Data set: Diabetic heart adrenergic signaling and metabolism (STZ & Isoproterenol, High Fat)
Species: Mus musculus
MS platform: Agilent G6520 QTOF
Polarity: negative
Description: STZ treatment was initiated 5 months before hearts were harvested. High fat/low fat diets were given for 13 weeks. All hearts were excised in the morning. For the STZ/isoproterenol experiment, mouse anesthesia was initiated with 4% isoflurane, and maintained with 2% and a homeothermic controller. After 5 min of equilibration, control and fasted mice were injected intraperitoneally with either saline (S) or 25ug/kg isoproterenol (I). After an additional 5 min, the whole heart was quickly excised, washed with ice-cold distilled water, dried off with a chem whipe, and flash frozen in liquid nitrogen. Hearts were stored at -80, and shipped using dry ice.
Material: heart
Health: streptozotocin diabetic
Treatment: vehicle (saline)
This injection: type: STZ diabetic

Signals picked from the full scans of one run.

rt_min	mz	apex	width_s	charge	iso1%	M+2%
9.30	292.050	7.1e4	22	1	10	6
9.30	196.022	2.0e4	11	1	10	6
9.30	183.958	5.0e3	56	-	-	-
9.30	607.089	4.6e3	15	-	-	-
9.30	699.458	4.4e3	28	-	-	-
9.32	174.082	1.6e4	21	-	-	-
9.32	497.001	6.7e3	16	1	15	-
9.33	146.060	3.4e4	25	1	14	-
9.33	131.078	2.3e4	23	1	8	-
9.33	628.152	4.9e3	28	-	-	-
9.35	128.033	2.4e4	26	1	8	-
9.35	178.013	1.3e4	11	1	8	6
9.35	518.055	7.2e3	18	-	-	-
9.37	460.098	1.5e4	18	-	-	-
9.37	350.007	1.1e4	22	-	-	-
9.37	109.037	8.8e3	24	-	-	-
9.37	342.130	5.6e3	17	-	-	-
9.38	145.057	5.5e5	25	-	-	-
9.38	127.047	6.4e4	26	-	-	-
9.40	313.104	8.2e4	18	1	13	2
9.40	335.086	1.6e4	17	-	-	-
9.40	227.057	1.3e4	23	-	-	-
9.40	205.011	1.3e4	22	-	-	-
9.40	481.152	1.1e4	15	-	-	-
9.42	371.061	1.3e4	16	1	14	41
9.42	539.113	6.3e3	16	1	27	39
9.42	249.038	4.7e3	18	-	-	-
9.45	203.014	3.8e4	21	-	-	-
9.45	503.133	4.6e3	16	-	-	-
9.47	167.038	6.7e4	26	1	8	1
9.47	357.067	7.1e3	19	1	15	-
9.50	393.043	4.9e3	18	-	-	-
9.52	207.035	9.8e3	17	-	-	-
9.55	224.995	8.4e3	23	1	11	34
9.65	568.254	1.2e4	17	1	32	15
9.76	59.012	6.2e3	49	-	-	-
9.81	188.933	1.1e4	28	-	-	-
9.83	122.963	9.4e3	31	-	-	-
9.83	228.925	4.7e3	24	-	-	-
9.88	246.891	5.5e3	29	-	-	-
